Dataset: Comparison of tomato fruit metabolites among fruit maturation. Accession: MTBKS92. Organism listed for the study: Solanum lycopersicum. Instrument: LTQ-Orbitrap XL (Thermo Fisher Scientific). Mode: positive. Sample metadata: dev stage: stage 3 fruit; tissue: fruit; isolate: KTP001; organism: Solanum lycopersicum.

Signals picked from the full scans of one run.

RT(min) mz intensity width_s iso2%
96.00 235.177 8.9e4 27 -
96.10 565.567 3.5e4 37 -
96.29 235.187 8.4e4 20 -
96.46 199.307 4.4e4 24 -
96.49 1118.723 9.5e4 750 -
96.49 1101.696 8.9e4 805 -
96.49 235.169 3.5e4 33 -
96.52 378.045 3.6e4 10 -
96.78 199.309 3.8e4 29 -
96.98 235.186 1.0e5 39 -
97.01 235.184 1.7e5 33 -
97.01 235.176 1.1e5 31 -
97.01 378.043 4.0e4 27 -
97.01 199.310 3.9e4 27 -
97.21 327.179 3.5e4 10 -
97.31 235.175 9.4e4 28 -
97.51 235.187 6.5e4 16 -
97.57 382.029 7.3e4 1335 -
97.64 235.190 3.8e4 28 -
97.83 102.091 2.1e5 53 -
97.90 235.177 8.6e4 18 -
97.93 182.962 2.2e5 13 -
97.93 138.091 1.9e5 7 -
97.93 223.988 1.7e5 13 -
97.93 125.986 9.7e4 699 -
97.93 167.013 7.1e4 7 -
97.93 112.087 3.6e4 8 -
97.96 273.917 2.3e5 5 -
97.96 145.954 2.3e5 6 -
97.96 291.890 1.7e5 5 -
97.96 293.885 1.6e5 5 -
97.96 181.988 1.6e5 6 -
97.96 111.522 1.5e5 6 -
97.96 188.979 1.2e5 6 -
97.96 288.892 5.9e4 6 -
97.96 199.313 4.9e4 44 -
97.99 100.510 3.0e5 8 -
97.99 289.889 2.4e5 6 -
97.99 140.962 2.1e5 6 -
97.99 124.964 1.7e5 8 -
97.99 115.964 1.5e5 6 -
97.99 141.983 1.4e5 6 -
97.99 144.982 1.2e5 11 -
97.99 142.991 1.2e5 6 -
97.99 154.967 9.2e4 18 -
97.99 133.972 8.3e4 4 -
97.99 291.885 7.9e4 6 -
97.99 110.008 7.8e4 13 -
97.99 195.993 6.2e4 18 -
97.99 114.956 5.1e4 6 -
97.99 119.014 4.8e4 18 -
97.99 146.980 4.3e4 16 -
97.99 103.956 4.1e4 11 -
97.99 174.957 4.0e4 6 -
98.01 327.180 4.1e4 18 -
98.01 138.995 4.1e4 13 -
98.04 287.889 2.5e5 18 -
98.04 246.862 8.3e4 16 -
98.04 163.991 7.2e4 11 -
98.04 327.166 5.3e4 17 -
98.06 180.990 1.0e5 30 -
98.06 120.969 4.9e4 28 -
98.06 140.951 4.7e4 9 -
98.09 154.990 1.5e5 33 -
98.12 607.265 1.6e5 865 -
98.12 172.956 1.5e5 21 -
98.12 139.963 1.1e5 39 -
98.12 131.930 5.6e4 13 -
98.12 174.953 5.0e4 25 -
98.12 111.968 4.5e4 28 -
98.12 183.986 4.3e4 19 -
98.12 149.988 3.6e4 11 -
98.14 199.315 8.1e4 15 -
98.14 578.264 7.3e4 18 -
98.14 327.148 6.4e4 10 -
98.14 285.893 3.6e4 16 -
98.17 247.943 7.6e4 40 -
98.17 249.939 6.3e4 36 -
98.17 110.522 4.3e4 17 -
98.17 578.195 3.7e4 28 -
98.17 578.131 3.7e4 13 -
98.20 192.061 5.0e4 34 -
98.20 199.975 4.5e4 19 -
98.20 275.938 4.3e4 25 -
98.23 239.995 8.5e4 46 -
98.28 199.029 6.6e4 55 -
98.31 578.225 3.8e4 15 -
98.34 327.137 6.4e4 17 -
98.37 150.020 4.8e4 32 -
98.37 578.313 3.4e4 28 -
98.40 327.130 3.8e4 25 -
98.43 130.008 2.1e5 84 -
98.43 177.034 1.4e5 24 -
98.43 173.030 9.2e4 57 -
98.43 199.317 8.4e4 35 -
98.43 150.014 7.5e4 70 -
98.43 578.245 5.0e4 23 -
98.43 578.135 4.4e4 14 -
98.43 145.035 3.7e4 55 -
98.46 178.086 4.3e4 30 -
